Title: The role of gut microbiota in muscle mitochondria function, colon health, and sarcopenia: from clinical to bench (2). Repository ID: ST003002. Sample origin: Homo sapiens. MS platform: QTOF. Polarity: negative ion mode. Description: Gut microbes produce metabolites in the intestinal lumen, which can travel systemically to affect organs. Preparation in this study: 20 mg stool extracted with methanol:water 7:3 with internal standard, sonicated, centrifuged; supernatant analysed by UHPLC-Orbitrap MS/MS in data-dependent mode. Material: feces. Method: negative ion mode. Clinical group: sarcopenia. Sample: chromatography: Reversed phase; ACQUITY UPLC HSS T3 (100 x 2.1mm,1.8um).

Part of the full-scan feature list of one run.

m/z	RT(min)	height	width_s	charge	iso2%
877.529	7.99	9.4e2	3	1	-
523.238	8.00	1.4e3	6	1	-
538.186	8.00	1.3e3	6	1	-
536.229	8.00	4.0e2	4	-	-
474.269	8.00	3.7e2	2	-	-
427.261	8.01	5.4e2	3	-	-
520.264	8.02	3.6e2	5	-	-
102.924	8.02	3.0e2	3	-	-
216.880	8.03	1.0e3	46	-	-
423.273	8.03	2.6e2	2	-	-
249.149	8.05	4.3e2	2	-	-
539.357	8.05	4.0e2	3	-	-
178.834	8.06	3.9e2	9	-	-
481.352	8.06	3.8e2	2	-	-
244.200	8.07	3.6e2	3	-	-
119.947	8.07	2.8e2	7	-	-
172.884	8.08	5.1e2	44	-	-
499.916	8.08	3.9e2	16	-	-
281.154	8.09	8.9e2	3	-	-
375.216	8.09	5.1e2	4	-	-
101.002	8.09	3.8e2	35	-	-
211.946	8.10	6.8e2	26	-	-
183.175	8.10	4.9e2	27	-	-
983.990	8.10	3.5e2	48	-	-
389.246	8.10	1.1e3	5	-	-
407.326	8.10	5.1e2	3	-	-
98.957	8.10	2.8e2	6	-	-
427.261	8.11	8.6e2	3	-	-
391.243	8.11	5.1e2	5	-	-
493.302	8.12	3.4e2	6	-	-
416.264	8.13	1.1e3	5	-	-
413.290	8.13	1.0e3	5	-	-
513.336	8.13	3.1e2	4	-	-
351.229	8.14	5.4e2	2	-	-
378.248	8.14	4.2e2	2	-	-
602.198	8.15	2.7e2	3	-	-
650.864	8.15	2.6e2	5	-	-
899.511	8.15	4.9e2	2	-	-
520.263	8.15	4.7e2	4	-	-
496.219	8.16	5.7e2	4	-	-
536.228	8.16	5.5e2	3	-	-
299.165	8.16	4.7e2	3	-	-
160.935	8.16	3.7e2	16	-	-
634.888	8.17	3.8e2	55	-	-
159.939	8.17	2.8e2	9	-	-
524.311	8.18	6.5e2	7	-	-
60.988	8.18	2.9e2	4	-	-
474.270	8.19	5.2e2	4	-	-
199.902	8.20	4.0e2	4	-	-
119.947	8.20	3.1e2	3	-	-
247.893	8.20	2.5e2	4	-	-
244.199	8.20	4.2e2	8	-	-
199.170	8.20	4.1e2	10	-	-
509.292	8.20	4.0e2	5	-	-
197.906	8.21	1.1e3	36	-	-
511.309	8.21	4.2e2	7	-	-
259.815	8.22	2.5e2	4	-	-
243.790	8.23	5.0e2	68	-	-
186.158	8.23	2.5e2	4	-	-
198.906	8.24	3.8e2	4	-	-
257.211	8.25	3.2e2	12	-	-
431.315	8.25	3.0e2	2	-	-
285.206	8.25	1.2e3	3	-	-
490.264	8.26	9.1e2	3	-	-
473.288	8.27	7.3e2	5	-	-
487.272	8.27	3.4e2	5	-	-
576.187	8.28	9.8e2	3	-	-
531.200	8.28	5.7e2	3	-	-
555.222	8.28	4.6e2	3	-	-
197.962	8.28	3.7e2	31	-	-
540.315	8.28	3.4e2	3	-	-
552.125	8.29	1.1e3	3	-	-
280.235	8.29	9.5e2	8	-	-
497.346	8.29	5.8e2	6	-	-
539.355	8.29	4.9e2	14	-	-
511.233	8.29	4.7e2	3	-	-
425.289	8.29	3.9e2	13	-	-
117.020	8.29	3.4e2	4	-	-
554.122	8.30	1.1e3	3	1	-
573.194	8.30	6.8e2	3	-	-
477.320	8.30	6.2e2	17	-	-
516.148	8.30	5.1e2	4	-	-
453.321	8.30	3.0e2	6	-	-
422.266	8.30	3.8e2	4	-	-
518.145	8.30	3.6e2	2	-	-
577.190	8.30	3.6e2	3	-	-
507.307	8.31	2.4e2	4	-	-
434.266	8.32	8.2e2	4	1	-
523.362	8.32	5.4e2	40	-	-
850.608	8.32	3.4e2	2	-	-
284.931	8.32	3.1e2	7	-	-
516.308	8.33	3.9e2	8	-	-
497.293	8.33	3.2e2	9	-	-
535.264	8.34	5.0e2	3	-	-
534.267	8.35	8.2e2	3	-	-
498.323	8.35	5.9e2	3	-	-
597.177	8.35	4.2e2	3	-	-
525.377	8.35	4.2e2	19	-	-
599.175	8.35	4.0e2	3	-	-
171.139	8.35	1.2e3	4	-	-
